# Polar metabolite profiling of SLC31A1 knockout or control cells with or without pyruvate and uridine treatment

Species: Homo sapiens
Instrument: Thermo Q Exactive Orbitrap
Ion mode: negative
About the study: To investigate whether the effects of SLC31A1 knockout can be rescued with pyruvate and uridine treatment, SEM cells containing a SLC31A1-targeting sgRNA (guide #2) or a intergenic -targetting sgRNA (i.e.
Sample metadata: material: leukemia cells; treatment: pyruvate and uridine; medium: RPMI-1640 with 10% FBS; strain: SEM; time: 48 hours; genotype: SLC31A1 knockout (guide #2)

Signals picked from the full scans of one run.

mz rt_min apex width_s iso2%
706.784 17.84 3.3e5 16 -
718.273 17.84 2.8e5 4 -
548.829 17.84 2.5e5 23 -
931.195 17.84 2.5e5 9 -
188.930 17.84 2.4e5 7 -
288.888 17.84 2.1e5 10 -
555.826 17.84 1.5e5 4 -
838.398 17.84 1.5e5 10 -
76.200 17.84 1.3e5 12 -
182.005 17.84 1.2e5 9 -
387.879 17.84 1.2e5 15 -
734.795 17.84 8.8e4 6 -
399.884 17.86 1.2e6 23 -
613.803 17.86 1.0e6 22 -
368.885 17.86 9.8e5 19 -
666.282 17.86 6.2e5 16 -
484.850 17.86 5.9e5 21 -
560.318 17.86 5.2e5 18 -
683.444 17.86 4.9e5 6 -
673.799 17.86 2.6e5 17 -
481.887 17.86 2.6e5 21 -
294.939 17.86 2.0e5 26 -
489.853 17.86 1.9e5 17 -
294.876 17.86 1.7e5 22 -
611.814 17.86 9.2e4 19 -
645.293 17.86 9.0e4 9 -
401.370 17.86 1.5e6 22 -
295.907 17.86 1.5e6 26 -
253.927 17.86 1.4e6 26 -
184.968 17.86 1.3e6 35 -
402.872 17.86 1.0e6 21 -
277.925 17.86 1.0e6 22 -
164.978 17.86 9.9e5 35 -
312.915 17.86 9.8e5 24 -
227.948 17.86 9.7e5 24 -
825.733 17.86 8.9e5 21 -
802.743 17.86 8.3e5 19 -
256.927 17.86 7.2e5 25 -
522.863 17.86 6.8e5 22 -
296.920 17.86 6.6e5 23 -
950.693 17.86 5.8e5 18 -
719.767 17.86 5.7e5 21 -
686.281 17.86 4.9e5 17 -
983.679 17.86 4.7e5 18 -
588.836 17.86 4.2e5 21 -
352.863 17.86 4.0e5 19 -
270.929 17.86 4.0e5 24 -
726.780 17.86 3.2e5 18 -
294.886 17.86 3.2e5 13 -
388.888 17.86 3.1e5 10 -
779.764 17.86 2.3e5 10 -
628.831 17.86 2.0e5 16 -
571.821 17.86 2.0e5 9 -
82.973 17.86 1.8e5 25 -
698.277 17.86 1.8e5 9 -
498.819 17.86 1.6e5 12 -
98.024 17.86 1.5e5 10 -
349.390 17.86 1.4e5 8 -
383.889 17.86 1.4e5 16 -
694.804 17.86 1.3e5 19 -
100.002 17.86 1.3e5 10 -
139.001 17.86 1.2e5 7 -
600.817 17.86 1.2e5 12 -
586.819 17.86 1.1e5 20 -
335.930 17.86 1.1e5 7 -
394.852 17.86 1.0e5 15 -
305.919 17.86 1.0e5 7 -
412.886 17.86 8.0e4 4 -
343.897 17.88 5.6e5 16 -
244.963 17.88 4.4e5 13 -
648.121 17.88 1.3e5 9 -
685.719 17.88 8.1e4 9 -
96.988 17.88 1.4e6 32 -
482.871 17.88 1.2e6 21 -
230.936 17.88 1.1e6 25 -
206.950 17.88 1.1e6 32 -
171.960 17.88 8.3e5 28 -
190.955 17.88 7.7e5 29 -
189.943 17.88 7.7e5 29 -
296.907 17.88 7.5e5 22 -
864.724 17.88 7.5e5 21 -
767.419 17.88 7.2e5 15 -
465.856 17.88 6.2e5 23 -
547.828 17.88 5.5e5 21 -
739.262 17.88 5.2e5 16 -
772.250 17.88 4.4e5 19 -
845.230 17.88 4.4e5 15 -
408.884 17.88 4.0e5 16 -
759.766 17.88 3.5e5 13 -
91.639 17.88 3.5e5 9 -
134.973 17.88 3.3e5 23 -
124.972 17.88 3.3e5 32 -
692.786 17.88 3.2e5 13 -
99.006 17.88 2.7e5 32 -
760.760 17.88 2.6e5 10 -
165.973 17.88 2.4e5 19 -
789.743 17.88 2.3e5 20 -
315.402 17.88 2.2e5 18 -
103.413 17.88 1.9e5 10 -
211.953 17.88 1.8e5 19 -
227.021 17.88 1.8e5 21 -
590.815 17.88 1.7e5 12 -
138.999 17.88 1.6e5 25 -
182.989 17.88 1.6e5 37 -
574.821 17.88 1.5e5 12 -
378.886 17.88 1.5e5 19 -
83.726 17.88 1.1e5 15 -
188.870 17.88 8.4e4 15 -
73.727 17.88 7.2e4 16 -
526.828 17.90 7.1e5 16 -
633.297 17.90 4.3e5 16 -
468.855 17.90 3.4e5 17 -
334.929 17.90 1.7e5 18 -
228.908 17.90 1.7e5 28 -
360.895 17.90 1.5e5 19 -
453.850 17.91 1.5e6 18 -
877.713 17.91 1.2e6 21 -
754.088 17.91 7.9e5 22 -
719.266 17.91 6.7e5 19 -
970.688 17.91 6.3e5 21 -
295.405 17.91 6.2e5 12 -
190.944 17.91 5.4e5 28 -
789.409 17.91 5.4e5 25 -
613.301 17.91 5.2e5 19 -
732.095 17.91 5.0e5 18 -
567.832 17.91 3.3e5 9 -
580.314 17.91 3.1e5 6 -
932.698 17.91 3.0e5 10 -
454.352 17.91 2.9e5 5 -
620.815 17.91 2.7e5 13 -
878.215 17.91 2.7e5 20 -
150.963 17.91 2.5e5 35 -
335.398 17.91 2.4e5 12 -
944.027 17.91 2.3e5 7 -
754.422 17.91 1.9e5 7 -
73.978 17.91 1.7e5 12 -
720.770 17.91 1.6e5 19 -
266.929 17.91 1.6e5 24 -
70.313 17.91 1.6e5 9 -
306.922 17.91 1.5e5 16 -
228.950 17.91 1.4e5 25 -
439.862 17.91 1.1e5 7 -
697.109 17.91 1.1e5 4 -
100.219 17.91 9.9e4 23 -
441.894 17.91 8.0e4 4 -
614.804 17.93 4.7e5 19 -
895.373 17.93 4.3e5 12 -
825.230 17.93 3.5e5 16 -
792.747 17.93 2.6e5 16 -
803.074 17.93 2.4e5 7 -
873.719 17.93 2.1e5 6 -
966.017 17.93 1.6e5 6 -
271.946 17.93 1.3e5 12 -
354.860 17.93 1.1e5 22 -
984.680 17.93 1.1e5 6 -
334.948 17.93 8.6e4 11 -
362.891 17.96 5.5e5 23 -
228.944 17.96 4.7e5 16 -
654.791 17.96 4.7e5 21 -
147.963 17.96 4.5e5 31 -
402.884 17.96 3.7e5 26 -
826.734 17.96 3.6e5 23 -
873.383 17.96 3.5e5 19 -
505.848 17.96 3.4e5 20 -
696.775 17.96 2.7e5 12 -
122.972 17.96 2.5e5 9 -
334.876 17.96 2.4e5 6 -
377.910 17.96 1.9e5 12 -
96.977 17.96 1.9e5 51 -
878.714 17.96 1.8e5 6 -
420.864 17.96 1.6e5 16 -
81.991 17.96 1.5e5 7 -
228.843 17.96 1.3e5 16 -
401.083 17.96 1.1e5 9 -
335.061 17.96 1.1e5 23 -
285.990 17.96 9.3e4 6 -
334.738 17.96 7.9e4 12 -
527.330 17.98 8.7e4 6 -
272.922 17.98 8.2e5 25 -
124.002 17.98 5.7e5 35 -
127.004 17.98 3.3e5 16 -
163.015 17.98 2.6e5 16 -
767.753 17.98 2.2e5 10 -
683.778 17.98 1.8e5 6 -
840.763 17.98 1.6e5 13 -
369.386 17.98 1.1e5 13 -
817.402 17.98 1.0e5 7 -
254.929 17.98 9.5e4 24 -
246.981 17.98 9.1e4 7 -
434.856 17.98 7.2e4 8 -
100.002 18.01 1.3e5 6 -
176.028 18.01 1.2e5 6 -
417.862 18.01 1.2e5 12 -
123.004 18.01 1.2e5 23 -
102.990 18.01 1.1e5 15 -
295.038 18.01 9.9e4 28 -
478.857 18.01 9.6e4 6 -
394.853 18.01 8.6e4 6 -
335.930 18.01 7.8e4 7 -
162.953 18.03 5.4e5 12 -
112.988 18.03 1.1e5 90 -
645.293 18.03 7.7e4 4 -
540.820 18.03 7.7e4 4 -
294.932 18.05 9.1e4 7 -
832.745 18.06 1.3e5 6 -
294.769 18.06 8.6e4 12 -
772.748 18.08 2.0e5 6 -
228.014 18.08 1.1e5 9 -
305.920 18.08 7.1e4 9 -
162.904 18.10 1.8e5 18 -
98.024 18.10 1.3e5 15 -
162.953 18.13 3.7e5 10 -
746.747 18.13 2.2e5 13 -
799.731 18.13 1.7e5 9 -
759.412 18.13 9.9e4 6 -
139.002 18.13 7.6e4 9 -
688.768 18.13 7.5e4 7 -
306.922 18.15 1.2e5 13 -
726.751 18.15 3.1e5 10 -
640.782 18.15 2.4e5 9 -
567.802 18.15 2.4e5 9 -
779.734 18.15 2.0e5 10 -
852.716 18.15 1.5e5 10 -
938.680 18.15 9.8e4 7 -
376.371 18.15 9.7e4 9 -
101.989 18.15 9.2e4 16 -
673.769 18.17 3.0e5 6 -
693.766 18.17 2.4e5 10 -
620.786 18.18 3.0e5 7 -
409.357 18.18 9.5e4 11 -
630.775 18.18 7.5e4 9 -
408.855 18.20 1.0e6 12 -
587.799 18.20 1.5e5 10 -
461.838 18.20 1.4e5 12 -
522.806 18.20 1.2e6 11 -
355.873 18.20 9.8e5 10 -
375.869 18.20 8.1e5 10 -
562.800 18.20 6.5e5 12 -
840.706 18.20 4.6e5 10 -
734.738 18.20 4.0e5 10 -
946.671 18.20 3.1e5 9 -
668.765 18.20 1.8e5 10 37
432.874 18.20 1.7e5 10 -
392.881 18.20 1.5e5 15 -
500.824 18.20 1.4e5 9 -
415.859 18.20 1.2e5 10 -
356.375 18.20 1.2e5 9 -
524.805 18.20 1.1e5 9 -
595.786 18.20 1.1e5 7 -
787.722 18.20 1.0e5 7 -
115.076 18.20 8.6e4 15 -
628.773 18.22 7.5e5 10 -
681.758 18.22 1.7e5 7 -
575.789 18.22 1.3e5 6 -
498.845 18.22 1.2e5 10 -
962.645 18.23 1.7e5 7 -
701.753 18.23 1.6e5 7 -
206.917 18.23 1.3e5 24 -
648.769 18.23 1.3e5 7 -
754.737 18.23 8.8e4 6 -
656.756 18.25 1.1e5 7 -
603.772 18.25 1.1e5 6 -
284.898 18.25 4.8e5 15 -
363.860 18.25 3.8e5 8 -
644.747 18.25 3.8e5 9 13
750.715 18.25 3.0e5 9 -
856.680 18.25 2.9e5 7 -
285.932 18.25 2.5e5 15 -
689.744 18.25 1.6e5 6 -
342.883 18.25 1.4e5 22 -
636.760 18.25 1.4e5 7 -
684.741 18.25 1.2e5 9 -
325.925 18.25 1.1e5 13 -
762.724 18.25 9.9e4 7 -
469.824 18.25 9.6e4 8 -
717.726 18.25 9.2e4 6 -
742.725 18.25 8.3e4 6 -
580.773 18.25 8.0e4 11 -
523.810 18.25 7.8e4 9 -
578.774 18.27 3.1e5 11 -
477.811 18.27 9.7e4 9 -
538.780 18.28 6.0e5 12 17
383.856 18.28 2.7e5 9 -
326.909 18.28 2.2e5 16 -
434.814 18.28 2.1e5 14 -
269.901 18.28 2.1e5 15 -
288.896 18.28 1.9e5 16 -
697.730 18.28 1.1e5 8 -
664.743 18.28 1.0e5 7 -
591.763 18.28 9.5e4 8 -
272.901 18.28 7.7e4 20 -
583.776 18.28 7.3e4 7 -
472.809 18.30 8.4e5 13 17
660.721 18.30 2.2e5 14 -
371.847 18.30 1.7e5 12 -
672.730 18.30 8.7e4 7 -
293.899 18.30 8.1e4 16 -
652.734 18.30 7.7e4 9 -
206.912 18.30 6.6e5 24 -
286.916 18.30 3.0e5 15 -
424.829 18.30 2.7e5 13 -
302.891 18.30 1.6e5 27 -
872.653 18.30 1.5e5 9 -
309.894 18.30 1.4e5 15 -
246.910 18.30 1.3e5 15 -
203.929 18.30 1.0e5 21 -
978.619 18.30 1.0e5 9 -
619.749 18.30 8.7e4 9 -
611.762 18.30 8.6e4 7 -
713.704 18.30 7.7e4 11 -
994.592 18.30 7.2e4 9 -
705.717 18.30 7.2e4 8 -
432.816 18.32 1.5e6 17 -
594.748 18.32 1.9e5 15 -
327.855 18.32 1.1e5 15 -
485.798 18.32 9.6e4 6 -
95.986 18.33 1.5e6 9 -
220.945 18.33 3.2e5 20 -
180.952 18.33 2.0e5 24 -
766.688 18.33 2.0e5 9 -
304.870 18.33 1.5e5 21 -
391.842 18.33 1.4e5 12 -
219.961 18.33 1.3e5 24 -
493.785 18.33 1.1e5 8 -
700.715 18.33 9.7e4 11 -
300.872 18.33 9.4e4 15 -
325.868 18.33 8.7e4 18 -
599.750 18.33 7.9e4 8 -
668.708 18.33 7.5e4 27 -
627.736 18.33 7.4e4 9 -
532.772 18.33 7.2e4 23 -
716.689 18.33 7.1e4 12 -
554.756 18.35 4.1e5 15 -
610.724 18.35 1.4e5 23 -
888.627 18.35 1.2e5 11 -
379.834 18.35 1.0e5 14 -
556.754 18.35 9.3e4 15 -
721.691 18.35 7.8e4 6 -
904.600 18.35 7.6e4 29 -
676.697 18.37 1.5e5 24 28
488.782 18.38 4.9e5 20 24
328.850 18.38 3.5e5 24 -
384.817 18.38 2.0e5 17 -
205.917 18.38 2.0e5 24 -
782.662 18.38 1.4e5 14 -
285.875 18.38 1.2e5 17 -
301.907 18.38 8.8e4 20 -
607.736 18.38 7.8e4 11 -
448.790 18.40 8.1e5 23 23
615.726 18.40 7.2e4 23 -
382.818 18.40 1.0e6 19 -
194.908 18.40 6.5e5 21 -
161.958 18.40 4.2e5 29 -
504.756 18.40 2.4e5 20 -
141.974 18.40 1.6e5 27 -
200.942 18.40 1.5e5 29 -
320.844 18.40 1.3e5 15 -
156.952 18.40 1.1e5 27 -
162.948 18.40 1.1e5 26 -
160.950 18.43 1.4e6 27 -
342.826 18.43 1.3e6 19 -
198.905 18.43 7.2e5 20 -
154.916 18.43 5.3e5 20 -
464.764 18.43 4.2e5 18 -
398.792 18.43 3.7e5 17 -
118.958 18.43 3.3e5 26 -
119.002 18.43 2.8e5 23 -
570.730 18.43 2.4e5 20 27
798.635 18.43 1.2e5 20 -
156.914 18.43 7.2e4 20 -
586.703 18.45 1.1e5 17 -
72.970 18.45 1.3e6 29 -
238.859 18.45 2.4e5 17 -
440.803 18.45 1.5e5 23 -
480.738 18.45 1.4e5 15 -
200.904 18.45 1.1e5 21 -
814.609 18.45 8.4e4 15 -
506.754 18.45 8.2e4 18 -
548.745 18.45 8.2e4 19 -
177.931 18.45 7.2e4 20 -
276.854 18.47 1.2e6 17 -
358.800 18.47 3.0e5 15 32
344.824 18.47 2.6e5 19 -
400.791 18.47 1.2e5 18 -
520.730 18.47 8.9e4 17 -
414.766 18.47 7.6e4 15 -
236.861 18.48 1.1e6 17 -
278.852 18.48 2.4e5 18 -
292.828 18.48 1.5e5 14 -
466.762 18.48 1.3e5 15 -
196.906 18.48 8.2e4 20 -
97.984 18.50 1.6e5 26 -
74.968 18.50 1.1e5 26 -
692.671 18.53 1.1e5 18 -
82.975 18.63 1.0e5 5 -
872.653 18.76 8.5e4 29 -
383.856 18.81 1.2e5 28 -
766.688 18.81 1.0e5 31 -
644.747 18.84 1.6e5 31 -
363.860 18.86 1.1e5 37 -
